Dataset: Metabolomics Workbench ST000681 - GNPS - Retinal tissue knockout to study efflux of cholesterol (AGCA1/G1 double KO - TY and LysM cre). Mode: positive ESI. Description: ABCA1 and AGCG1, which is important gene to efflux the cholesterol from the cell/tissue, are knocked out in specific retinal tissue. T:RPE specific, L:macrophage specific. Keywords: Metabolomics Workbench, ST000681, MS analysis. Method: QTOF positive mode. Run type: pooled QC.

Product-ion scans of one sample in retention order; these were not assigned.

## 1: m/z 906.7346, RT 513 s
184.0730:14, 503.1045:2, 628.5992:3, 671.6130:7, 673.6143:3, 758.2250:20, 758.5768:7, 849.7011:15, 856.7186:62, 871.7320:3, 884.7217:37, 906.7365:100

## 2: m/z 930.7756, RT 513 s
184.0731:13, 613.4844:5, 615.5024:3, 671.6174:4, 758.2193:8, 849.7014:8, 856.7204:34, 871.7191:3, 884.7190:17, 895.7402:8, 906.7369:100, 930.7693:48

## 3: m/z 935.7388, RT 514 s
184.0722:3, 601.5179:5, 613.4804:5, 615.4980:4, 628.5956:2, 758.2245:4, 758.5733:2, 771.6212:6, 849.7098:2, 856.7177:17, 877.7374:2, 884.7260:8, 895.7522:9, 900.7139:2, 906.7341:60, 930.7621:53, 935.7358:100

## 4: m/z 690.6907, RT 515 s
59.0615:3, 266.2860:3, 284.2970:6, 327.2899:4, 340.3578:5, 341.3035:3, 588.6068:4, 593.5479:19, 606.6159:100, 618.6240:10, 624.6289:100, 628.5952:26

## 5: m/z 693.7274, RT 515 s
588.6064:4, 593.5476:9, 606.6171:45, 624.6280:49, 628.5984:10, 658.5809:5, 690.6368:100, 693.7181:4

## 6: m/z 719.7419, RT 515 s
339.2869:6, 385.3464:8, 407.3139:8, 409.3309:14, 411.3454:12, 573.4984:8, 601.5172:9, 606.6221:50, 624.6305:46, 628.6030:13, 658.5842:7, 671.5648:7, 689.5751:7, 690.6360:100, 693.6443:8, 706.6005:87, 706.6823:86, 719.7405:14

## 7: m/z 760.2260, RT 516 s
184.0725:66, 299.0625:7, 411.3474:5, 431.0833:5, 505.1026:8, 593.5466:5, 601.5185:4, 606.6175:15, 618.6133:6, 624.6320:21, 628.6052:7, 690.6389:45, 706.6012:48, 706.6840:34, 719.5569:55, 719.6933:7, 719.7372:15, 760.2156:100

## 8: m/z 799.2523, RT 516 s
184.0722:20, 299.0630:4, 624.6266:5, 690.6365:10, 706.5909:6, 706.6815:5, 719.5369:5, 719.5693:5, 760.2209:33, 760.4676:7, 760.5852:100, 799.2629:6

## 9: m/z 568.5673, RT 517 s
149.0213:21, 195.1077:2, 283.2590:6, 284.2940:10, 311.2843:3, 312.3379:5, 322.9746:4, 362.2923:5, 380.2099:3, 380.2747:45, 380.3255:3, 380.4033:8, 551.5074:3, 568.5696:100

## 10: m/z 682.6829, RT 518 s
264.2675:4, 439.3814:3, 626.6228:4, 644.6320:20, 656.6493:3, 658.6078:100, 662.5405:50, 662.6321:4, 665.4699:3, 672.6309:46, 674.5890:56, 674.6719:8

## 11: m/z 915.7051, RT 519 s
579.5353:79, 618.6224:3, 658.6104:9, 662.5447:6, 672.6272:4, 674.5769:5, 684.6266:28, 694.5437:16, 694.6843:100, 915.7098:98

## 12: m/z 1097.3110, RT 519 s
579.5348:38, 658.6060:3, 684.6281:11, 694.5391:5, 694.6790:47, 915.7138:100, 1097.3029:14
